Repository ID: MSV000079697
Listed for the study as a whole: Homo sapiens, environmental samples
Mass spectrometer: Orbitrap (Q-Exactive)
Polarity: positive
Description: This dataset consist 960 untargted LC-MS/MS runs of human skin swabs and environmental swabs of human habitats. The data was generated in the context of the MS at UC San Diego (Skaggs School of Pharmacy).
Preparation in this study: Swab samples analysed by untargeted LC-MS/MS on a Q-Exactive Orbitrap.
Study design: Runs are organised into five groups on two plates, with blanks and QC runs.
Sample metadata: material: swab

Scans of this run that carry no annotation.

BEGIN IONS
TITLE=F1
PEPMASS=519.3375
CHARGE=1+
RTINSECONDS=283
81.0704 5
83.0497 4
83.0862 3
93.0704 6
95.0495 4
95.0859 7
97.0653 4
97.1015 4
99.0444 3
105.0701 4
107.0859 8
109.0651 4
109.1014 7
111.0807 5
119.0858 4
121.0649 3
121.1013 5
123.0808 6
125.0962 10
127.1117 4
133.1013 5
135.0802 4
137.0960 4
143.1060 3
145.1012 4
147.1168 4
149.0961 5
153.0910 4
155.1069 3
161.0963 4
163.1116 4
165.0908 3
167.1067 3
336.2878 4
363.2157 3
519.3343 100
END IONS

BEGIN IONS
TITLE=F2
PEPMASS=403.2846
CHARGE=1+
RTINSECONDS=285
81.0704 3
83.0861 2
88.0762 3
93.0705 3
95.0497 2
95.0859 5
97.0653 2
97.1015 2
99.0456 2
105.0703 2
107.0859 3
109.0650 2
109.1015 4
111.0807 2
119.0860 2
121.1028 2
123.0808 2
125.0963 4
127.1134 1
133.1012 2
135.0804 2
149.0960 2
151.1120 2
203.1063 2
226.2164 21
227.2029 3
227.2231 3
229.1465 1
233.1150 2
259.1624 2
270.2426 100
271.2458 23
272.2482 2
339.1141 3
345.2390 2
403.2889 7
END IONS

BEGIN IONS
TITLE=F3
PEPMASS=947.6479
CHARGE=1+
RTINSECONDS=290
81.0341 2
89.0601 2
93.0701 1
95.0495 1
123.0804 1
126.0530 2
254.2477 100
255.2510 17
268.2633 51
269.2666 28
270.2702 4
290.2454 2
335.3032 2
371.3261 5
372.3297 3
373.3056 44
374.3092 12
393.3085 12
394.3124 3
395.2870 4
END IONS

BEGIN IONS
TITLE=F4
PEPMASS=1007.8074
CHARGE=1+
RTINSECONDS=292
268.2632 100
269.2665 18
371.3266 21
372.3297 5
END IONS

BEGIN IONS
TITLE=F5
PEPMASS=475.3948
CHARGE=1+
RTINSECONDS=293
81.0705 1
89.0602 2
95.0860 2
102.0917 2
109.1015 2
119.0858 1
133.0861 1
183.1743 3
236.1676 16
237.1698 3
240.2320 100
241.2353 18
242.2382 1
320.2943 1
338.3051 6
374.2820 3
379.3048 2
475.3923 14
END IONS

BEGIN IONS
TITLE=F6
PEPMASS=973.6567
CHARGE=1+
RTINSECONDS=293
268.2632 100
269.2664 19
371.3264 10
372.3296 3
END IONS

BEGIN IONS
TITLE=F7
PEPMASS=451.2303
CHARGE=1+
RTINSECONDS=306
81.0705 4
83.0498 1
83.0861 2
93.0703 3
95.0506 2
95.0860 5
97.0652 2
97.1017 2
99.0447 2
99.0808 1
105.0703 2
107.0859 4
109.0652 3
109.1016 5
111.0807 2
119.0858 3
121.1014 3
123.0808 2
125.0977 3
133.1012 3
135.0804 2
135.1169 2
137.1328 1
145.1012 2
147.1169 2
149.0963 2
151.1118 2
159.1168 1
161.0961 1
163.1116 2
327.2518 2
371.2319 5
371.2767 100
372.2801 25
373.2828 2
435.3268 5
END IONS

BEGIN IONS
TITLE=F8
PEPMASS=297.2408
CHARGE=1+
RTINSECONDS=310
79.0555 6
81.0704 32
83.0861 17
85.0654 5
85.1017 9
93.0704 12
95.0860 33
97.0653 7
97.1016 14
99.0808 9
107.0859 13
109.0651 5
109.1015 21
111.0806 8
111.1169 5
119.0858 6
121.1013 18
123.1169 10
125.0962 7
133.1011 8
135.1168 14
137.1324 6
139.1116 5
147.1187 5
149.0960 4
149.1324 8
151.1116 4
153.0908 4
155.1428 6
219.2106 6
233.2298 5
237.2208 5
243.2107 5
261.2253 8
279.2360 13
297.2402 100
END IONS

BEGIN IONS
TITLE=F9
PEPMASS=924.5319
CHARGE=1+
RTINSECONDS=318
87.0445 1
89.0602 4
133.0859 2
227.2002 5
228.2037 2
283.2626 1
385.2919 100
386.2953 23
387.2978 2
429.3181 13
430.3217 3
465.2485 4
466.2515 1
END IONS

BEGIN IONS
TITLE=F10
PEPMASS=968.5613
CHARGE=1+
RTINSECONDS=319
87.0445 1
89.0602 4
133.0859 2
227.2002 3
228.2036 1
283.2626 2
385.2919 15
386.2953 3
429.3183 100
430.3216 24
431.3236 2
END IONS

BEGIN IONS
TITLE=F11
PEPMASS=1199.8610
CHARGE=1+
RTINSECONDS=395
117.0921 5
147.0569 3
151.9306 3
173.1547 4
443.4418 3
464.0593 3
1199.8560 100
END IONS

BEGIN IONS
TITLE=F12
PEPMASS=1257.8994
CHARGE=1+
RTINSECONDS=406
164.8849 4
327.7496 4
446.7993 3
694.0419 4
947.4545 4
1142.1221 4
1257.9000 100
END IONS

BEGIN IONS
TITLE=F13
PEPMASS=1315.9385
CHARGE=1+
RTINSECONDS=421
115.1131 11
118.9125 8
153.0661 8
173.1545 8
225.0174 7
310.1281 8
1308.6526 10
1315.9369 100
END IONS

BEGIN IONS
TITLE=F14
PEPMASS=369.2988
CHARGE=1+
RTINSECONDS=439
85.0765 22
90.9776 4
112.0878 1
194.8345 1
241.8331 1
263.7435 1
268.2630 26
269.7471 1
323.3188 7
324.3257 25
325.2170 7
325.3340 6
369.2975 100
END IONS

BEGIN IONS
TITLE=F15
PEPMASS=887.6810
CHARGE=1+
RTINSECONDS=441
87.0453 1
89.0608 1
117.0923 1
887.6798 100
END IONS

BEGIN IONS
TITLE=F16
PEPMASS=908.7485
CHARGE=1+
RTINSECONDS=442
76.8827 2
87.0451 5
89.0606 4
117.0920 4
145.1222 100
146.1272 5
168.1509 3
221.0877 3
241.1575 3
442.9376 3
447.3524 5
456.4777 3
591.0494 3
653.4406 3
671.2386 3
873.6202 6
874.0996 21
874.6203 12
END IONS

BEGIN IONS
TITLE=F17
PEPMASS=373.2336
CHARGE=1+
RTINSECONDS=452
80.9486 2
81.0712 2
90.9771 80
254.2472 25
255.2341 15
255.2566 3
269.2703 5
327.1926 4
327.2269 100
328.2304 29
373.2350 24
END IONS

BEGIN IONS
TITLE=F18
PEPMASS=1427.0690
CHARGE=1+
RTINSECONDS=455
87.0453 4
101.0974 9
115.0765 5
115.1119 74
117.0926 50
173.1536 100
175.1339 6
199.7838 4
231.1966 6
391.3124 5
411.8286 4
447.3526 7
495.9625 4
929.7375 5
998.5721 5
1226.9545 6
END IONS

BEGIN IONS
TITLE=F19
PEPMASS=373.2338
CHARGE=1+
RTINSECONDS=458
90.9772 68
111.0455 3
149.9063 2
254.2520 14
255.2335 8
269.2704 4
327.1926 8
327.2265 100
328.2302 26
343.9201 3
373.2377 25
END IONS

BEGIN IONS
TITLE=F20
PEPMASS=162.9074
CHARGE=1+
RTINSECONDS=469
82.0145 1
90.9482 14
99.9483 2
100.0248 8
105.0338 18
106.0375 2
107.0607 4
107.9508 1
108.9586 2
111.9686 3
112.9663 2
113.9640 100
114.9565 1
116.9522 3
116.9727 4
117.9598 2
117.9801 4
118.0353 2
118.9674 3
119.9755 5
121.0164 2
121.9570 2
124.0873 2
125.9609 2
129.9790 1
131.0493 4
131.9743 47
133.9535 2
134.9620 1
138.9929 1
139.0264 2
139.9821 3
140.9728 2
142.9667 1
148.0869 6
154.9900 2
END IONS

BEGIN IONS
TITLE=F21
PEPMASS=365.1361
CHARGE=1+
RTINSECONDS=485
90.9781 100
144.8947 8
197.7846 8
220.9365 13
226.9443 7
291.7850 7
END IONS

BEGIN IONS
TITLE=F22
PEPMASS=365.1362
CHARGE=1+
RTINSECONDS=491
90.9771 100
171.2225 6
220.9372 14
END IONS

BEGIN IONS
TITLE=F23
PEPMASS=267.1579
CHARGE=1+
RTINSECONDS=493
84.9611 3
95.0868 3
97.0658 5
99.0453 6
109.0660 3
109.1024 3
123.0817 7
125.0614 6
137.0977 3
141.0917 4
149.0975 4
149.9895 3
167.1081 3
171.1183 3
173.0977 3
175.0988 4
188.8982 3
189.1291 4
191.1085 6
193.1430 3
209.1201 16
215.8981 4
216.8908 56
217.8951 3
220.8866 4
220.9081 6
231.1418 4
234.9012 34
235.9040 5
238.9169 3
243.8930 5
244.8858 97
245.8903 10
249.1492 8
267.1566 100
END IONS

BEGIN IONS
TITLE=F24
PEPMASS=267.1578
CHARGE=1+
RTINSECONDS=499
85.0657 3
95.0866 4
99.0451 9
109.0661 6
109.1022 3
121.0666 3
123.0818 3
125.0612 4
125.0976 3
133.1015 3
149.0978 4
151.1133 3
167.1079 4
171.8458 3
173.0981 5
179.1470 3
185.9229 3
188.8972 3
189.1298 3
205.1238 4
209.1208 12
215.8971 4
216.8906 46
220.8879 3
220.9081 4
226.8782 3
231.1418 3
234.9016 34
244.8858 88
245.0485 3
245.8873 8
249.1514 9
262.8993 4
267.1566 100
END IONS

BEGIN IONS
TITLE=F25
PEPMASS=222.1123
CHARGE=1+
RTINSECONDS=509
81.0708 3
91.0556 10
93.0712 15
96.9393 3
99.0450 3
102.9491 5
113.9640 24
119.0494 29
121.0660 6
123.0808 3
131.9754 6
132.9602 6
135.0451 5
137.9660 16
141.9586 22
153.9604 6
153.9822 4
155.9746 85
156.9827 25
159.9478 6
159.9692 29
161.0978 4
163.0403 9
165.0564 16
165.0930 4
174.9954 18
177.9564 68
178.1252 26
193.0071 4
198.0213 5
200.0007 7
200.0170 35
200.9723 100
204.9288 4
205.1243 5
222.1161 55
END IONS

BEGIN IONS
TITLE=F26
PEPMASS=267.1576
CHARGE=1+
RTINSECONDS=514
77.1024 3
85.1028 3
95.0500 3
95.0868 4
96.0719 3
99.0451 5
107.0867 3
109.0661 3
109.1022 3
119.0870 4
121.1026 4
127.0773 3
135.0806 3
141.0931 3
145.1030 3
147.9362 3
149.0981 4
153.8295 3
167.1083 3
173.0974 3
189.1292 3
191.1086 6
209.1205 14
216.8908 34
231.1396 3
234.9017 19
244.8858 74
245.0492 4
245.8874 8
249.1297 3
249.1527 15
267.1566 100
END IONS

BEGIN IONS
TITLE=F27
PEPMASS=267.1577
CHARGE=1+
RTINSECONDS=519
81.0712 3
93.0711 5
95.0868 3
99.0455 7
107.0870 6
109.0661 4
123.0821 4
125.0611 4
185.0469 4
191.1086 7
209.1195 14
216.8907 42
231.1405 5
234.1790 4
234.9016 30
244.8859 89
245.8905 8
249.1522 13
267.1565 100
END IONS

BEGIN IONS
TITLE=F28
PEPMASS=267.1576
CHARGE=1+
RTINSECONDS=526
81.0709 5
83.0867 3
93.0712 6
95.0867 6
99.0455 14
109.0658 4
111.0461 3
121.1025 4
123.0816 7
125.0610 5
149.0975 5
188.8975 5
189.1293 7
191.1090 3
209.1196 7
216.8910 44
217.8946 6
226.8768 5
231.1410 7
234.9017 25
243.8929 5
244.8857 77
245.8890 7
249.1509 17
249.1889 4
267.1563 100
END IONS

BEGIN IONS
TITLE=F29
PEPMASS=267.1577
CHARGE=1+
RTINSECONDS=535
81.0710 4
83.0866 3
95.0507 3
95.0867 5
99.0452 7
107.0868 3
109.0661 6
121.1023 5
123.0820 4
125.0609 4
133.8705 3
149.0974 6
167.1083 6
188.8983 3
191.0915 3
191.1087 5
209.1204 13
216.8908 27
234.9017 22
244.8856 63
245.8896 4
249.1512 11
251.1293 3
251.3139 3
267.1611 100
END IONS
